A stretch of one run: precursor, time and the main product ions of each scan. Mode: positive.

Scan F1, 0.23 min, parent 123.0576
{"Mz": [78.036, 80.052, 81.054, 81.072, 96.048, 104.950, 105.008, 105.045, 106.031, 123.057],
 "RelativeIntensity": [887, 9019, 503, 569, 2119, 623, 371, 305, 464, 10000]}

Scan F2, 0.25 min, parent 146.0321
{"Mz": [84.048, 84.083, 86.992, 112.117, 114.063, 122.007, 123.013, 129.143, 130.086, 139.950],
 "RelativeIntensity": [714, 10000, 606, 563, 346, 866, 1580, 649, 1342, 714]}

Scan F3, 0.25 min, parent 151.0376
{"Mz": [82.015, 84.021, 85.080, 86.996, 98.998, 99.966, 100.028, 105.006, 118.037, 123.017, 128.021, 129.020, 130.018, 146.031],
 "RelativeIntensity": [2715, 1423, 1192, 10000, 1225, 1655, 5132, 5200, 7153, 7451, 7051, 1458, 1556, 4636]}

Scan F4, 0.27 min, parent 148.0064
{"Mz": [84.047, 84.083, 84.964, 85.033, 85.051, 85.085, 106.999, 130.053, 130.091, 132.064, 133.061, 148.006],
 "RelativeIntensity": [8569, 10000, 566, 487, 692, 1053, 550, 896, 519, 660, 535, 378]}

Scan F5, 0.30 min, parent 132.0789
{"Mz": [87.058, 87.080, 90.057, 114.068, 115.051, 132.079],
 "RelativeIntensity": [1465, 657, 10000, 618, 383, 8315]}

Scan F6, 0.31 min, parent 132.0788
{"Mz": [87.058, 87.082, 90.057, 114.068, 132.079],
 "RelativeIntensity": [1229, 785, 10000, 561, 7397]}

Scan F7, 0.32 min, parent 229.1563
{"Mz": [96.085, 98.061, 114.058, 114.095, 124.077, 142.089, 143.089, 229.156],
 "RelativeIntensity": [1268, 256, 986, 506, 570, 6855, 283, 10000]}

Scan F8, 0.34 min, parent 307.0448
{"Mz": [112.898, 144.010, 149.998, 159.026, 175.006, 175.121, 176.042, 178.123, 186.964, 187.960, 192.018, 196.880, 273.044, 307.046],
 "RelativeIntensity": [826, 848, 938, 870, 2120, 3750, 1205, 1027, 1406, 1138, 1138, 1295, 915, 10000]}

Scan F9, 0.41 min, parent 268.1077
{"Mz": [90.058, 94.041, 119.037, 132.080, 136.065, 137.048, 138.052, 268.108],
 "RelativeIntensity": [637, 493, 1058, 1646, 8545, 10000, 533, 432]}

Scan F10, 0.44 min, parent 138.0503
{"Mz": [82.042, 92.028, 93.010, 94.043, 110.037, 111.041, 112.053, 119.037, 128.047, 138.049],
 "RelativeIntensity": [2303, 547, 353, 3775, 10000, 1186, 426, 7299, 779, 2037]}

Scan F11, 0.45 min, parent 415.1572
{"Mz": [84.046, 119.038, 130.053, 137.048, 138.046, 159.031],
 "RelativeIntensity": [1260, 308, 1204, 10000, 524, 439]}

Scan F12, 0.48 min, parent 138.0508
{"Mz": [79.025, 82.043, 92.026, 94.042, 110.038, 111.038, 119.037, 120.023, 138.049],
 "RelativeIntensity": [345, 1411, 408, 3349, 10000, 304, 6826, 348, 1562]}

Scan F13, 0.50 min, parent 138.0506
{"Mz": [79.025, 82.042, 83.027, 92.026, 93.011, 94.043, 110.037, 112.053, 119.038, 120.041, 138.050],
 "RelativeIntensity": [313, 3796, 630, 408, 310, 2099, 10000, 369, 7088, 917, 2338]}

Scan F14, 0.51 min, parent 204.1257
{"Mz": [84.083, 85.031, 86.034, 87.033, 98.986, 113.003, 118.068, 123.056, 129.079, 144.105, 145.051, 156.978, 176.964, 204.127],
 "RelativeIntensity": [458, 10000, 512, 445, 782, 1024, 849, 472, 499, 512, 647, 634, 364, 2871]}

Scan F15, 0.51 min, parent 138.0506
{"Mz": [79.024, 82.043, 92.026, 94.042, 110.037, 111.040, 119.037, 138.049],
 "RelativeIntensity": [560, 2333, 733, 3649, 10000, 907, 9110, 1018]}

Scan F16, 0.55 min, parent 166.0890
{"Mz": [79.056, 91.058, 93.073, 95.050, 103.056, 105.047, 120.083, 121.087, 131.047],
 "RelativeIntensity": [978, 820, 705, 364, 5728, 638, 10000, 1659, 470]}

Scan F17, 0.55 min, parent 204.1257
{"Mz": [79.026, 80.053, 85.031, 86.031, 98.988, 124.038, 125.072, 130.059, 143.078, 145.105, 146.061, 158.083, 174.985, 177.966],
 "RelativeIntensity": [1057, 743, 10000, 886, 857, 1171, 1771, 1000, 1829, 1515, 1486, 1086, 2600, 829]}

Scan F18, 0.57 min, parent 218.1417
{"Mz": [84.088, 85.031, 86.036, 93.036, 94.042, 123.058, 129.083, 143.123, 148.018, 159.071, 172.955, 184.109, 190.961, 218.141],
 "RelativeIntensity": [1067, 10000, 2195, 1189, 1281, 854, 975, 1403, 823, 1311, 1951, 1006, 854, 2529]}

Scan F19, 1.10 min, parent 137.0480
{"Mz": [79.023, 82.041, 82.946, 83.052, 85.948, 90.949, 92.022, 94.902, 110.038, 119.039, 137.049],
 "RelativeIntensity": [654, 1327, 654, 594, 277, 911, 515, 772, 4158, 1664, 10000]}

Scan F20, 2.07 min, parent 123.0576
{"Mz": [78.036, 80.052, 96.047, 123.057],
 "RelativeIntensity": [685, 8257, 1726, 10000]}

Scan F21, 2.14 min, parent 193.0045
{"Mz": [84.963, 91.056, 94.074, 100.995, 102.971, 103.056, 104.965, 105.049, 119.050, 134.065, 135.053, 138.994, 143.996, 150.091],
 "RelativeIntensity": [10000, 1439, 1328, 1144, 1439, 1292, 1624, 1144, 3689, 1882, 1771, 1956, 1255, 1181]}

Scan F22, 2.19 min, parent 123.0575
{"Mz": [78.036, 79.041, 80.052, 96.048, 106.031, 123.057],
 "RelativeIntensity": [614, 202, 6377, 1577, 206, 10000]}

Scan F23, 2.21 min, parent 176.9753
{"Mz": [79.058, 82.983, 84.962, 85.031, 91.057, 95.052, 115.041, 125.968, 130.068, 138.992, 149.031, 150.037, 154.938, 158.063],
 "RelativeIntensity": [1660, 1328, 1411, 1245, 2200, 1328, 1287, 1951, 10000, 1494, 3113, 1868, 1162, 4773]}

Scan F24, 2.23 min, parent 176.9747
{"Mz": [79.023, 81.072, 84.084, 91.057, 107.855, 108.961, 112.115, 119.052, 125.002, 125.963, 130.067, 153.961, 158.064, 159.069],
 "RelativeIntensity": [786, 1073, 1283, 2198, 1256, 759, 759, 1910, 995, 837, 10000, 812, 3247, 1754]}

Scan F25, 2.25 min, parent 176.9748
{"Mz": [84.086, 84.962, 85.947, 91.058, 94.068, 105.050, 119.049, 130.068, 130.995, 131.074, 148.078, 153.963, 158.062, 161.050],
 "RelativeIntensity": [633, 584, 617, 2224, 373, 584, 682, 10000, 438, 1428, 552, 779, 3345, 373]}

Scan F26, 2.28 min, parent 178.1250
{"Mz": [86.981, 86.995, 91.056, 91.952, 92.062, 93.039, 93.076, 107.952, 108.962, 119.051, 121.029, 178.125],
 "RelativeIntensity": [452, 440, 10000, 452, 798, 381, 488, 333, 690, 3047, 369, 1714]}

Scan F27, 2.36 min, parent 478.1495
{"Mz": [76.024, 81.036, 83.052, 84.047, 84.083, 85.042, 91.057, 129.070, 129.103, 130.051, 139.055, 153.037, 177.036, 185.043],
 "RelativeIntensity": [3752, 6602, 2600, 10000, 3816, 3794, 1929, 1803, 2976, 3208, 1782, 3313, 2139, 2559]}

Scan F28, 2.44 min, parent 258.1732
{"Mz": [84.083, 85.030, 93.063, 93.076, 95.088, 106.065, 109.075, 122.063, 134.064, 136.080, 139.117, 156.057, 243.097, 258.173],
 "RelativeIntensity": [1378, 10000, 1282, 1731, 1538, 1378, 1250, 2500, 2244, 1282, 4231, 1410, 1987, 5640]}

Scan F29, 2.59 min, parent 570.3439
{"Mz": [79.060, 81.070, 86.099, 98.987, 104.110, 110.077, 125.003, 129.074, 177.040, 184.076, 185.077, 452.241, 552.335, 570.345],
 "RelativeIntensity": [460, 581, 5845, 1152, 3713, 449, 4148, 666, 449, 10000, 988, 407, 407, 1584]}

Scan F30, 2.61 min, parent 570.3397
{"Mz": [81.071, 86.098, 87.102, 98.989, 104.110, 105.114, 120.084, 125.003, 140.117, 157.102, 184.076, 452.244, 552.320, 570.340],
 "RelativeIntensity": [460, 3184, 320, 1003, 2776, 314, 336, 4087, 342, 314, 10000, 516, 757, 875]}

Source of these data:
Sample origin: Mus musculus
Instrument: maXis
Material: heart tissue
Health: acute Trypanosoma cruzi infection (Chagas disease)
Title: Heart sections from Trypanosoma cruzi-infected mice
Keywords: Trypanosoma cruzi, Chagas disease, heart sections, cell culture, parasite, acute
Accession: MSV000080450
